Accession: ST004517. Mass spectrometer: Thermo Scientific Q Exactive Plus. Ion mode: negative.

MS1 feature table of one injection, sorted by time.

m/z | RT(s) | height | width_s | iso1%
265.9506 | 1083 | 2.6e5 | 4 | -
812.5432 | 1083 | 2.4e5 | 3 | 45
1020.7883 | 1083 | 2.4e5 | 2 | -
332.9219 | 1083 | 2.3e5 | 5 | -
547.2710 | 1083 | 2.2e5 | 3 | -
325.9062 | 1083 | 2.1e5 | 3 | -
745.5013 | 1083 | 2.0e5 | 4 | -
277.9422 | 1083 | 1.8e5 | 5 | -
740.5238 | 1083 | 1.8e5 | 4 | 55
467.2777 | 1083 | 1.7e5 | 5 | -
229.9372 | 1083 | 1.6e5 | 8 | -
538.3209 | 1083 | 1.6e5 | 4 | -
174.9264 | 1083 | 1.4e5 | 3 | -
778.5363 | 1083 | 1.3e5 | 3 | -
137.0356 | 1083 | 1.2e5 | 4 | -
289.8902 | 1083 | 1.2e5 | 2 | -
547.3062 | 1083 | 1.2e5 | 4 | -
184.9159 | 1083 | 1.0e5 | 5 | -
188.9419 | 1083 | 9.8e4 | 7 | -
762.5573 | 1083 | 8.8e4 | 4 | -
305.2153 | 1083 | 8.5e4 | 3 | -
186.9340 | 1083 | 8.5e4 | 6 | -
157.9311 | 1083 | 8.4e4 | 4 | -
383.8647 | 1083 | 8.1e4 | 3 | -
362.8754 | 1084 | 3.2e5 | 5 | -
123.9020 | 1084 | 2.2e5 | 5 | -
540.3368 | 1084 | 1.2e5 | 6 | -
128.9596 | 1084 | 1.2e5 | 5 | -
923.5593 | 1084 | 1.1e5 | 2 | -
922.6623 | 1084 | 9.8e4 | 7 | -
146.9231 | 1085 | 8.1e5 | 8 | -
136.8631 | 1085 | 4.1e5 | 4 | -
189.9316 | 1085 | 4.1e5 | 4 | -
148.9188 | 1085 | 3.3e5 | 6 | -
90.9335 | 1085 | 2.4e5 | 7 | -
145.9417 | 1085 | 1.9e5 | 5 | -
621.4371 | 1085 | 1.6e5 | 7 | 46
340.8600 | 1085 | 1.4e5 | 4 | -
155.8742 | 1085 | 1.3e5 | 5 | -
342.8549 | 1085 | 1.3e5 | 4 | -
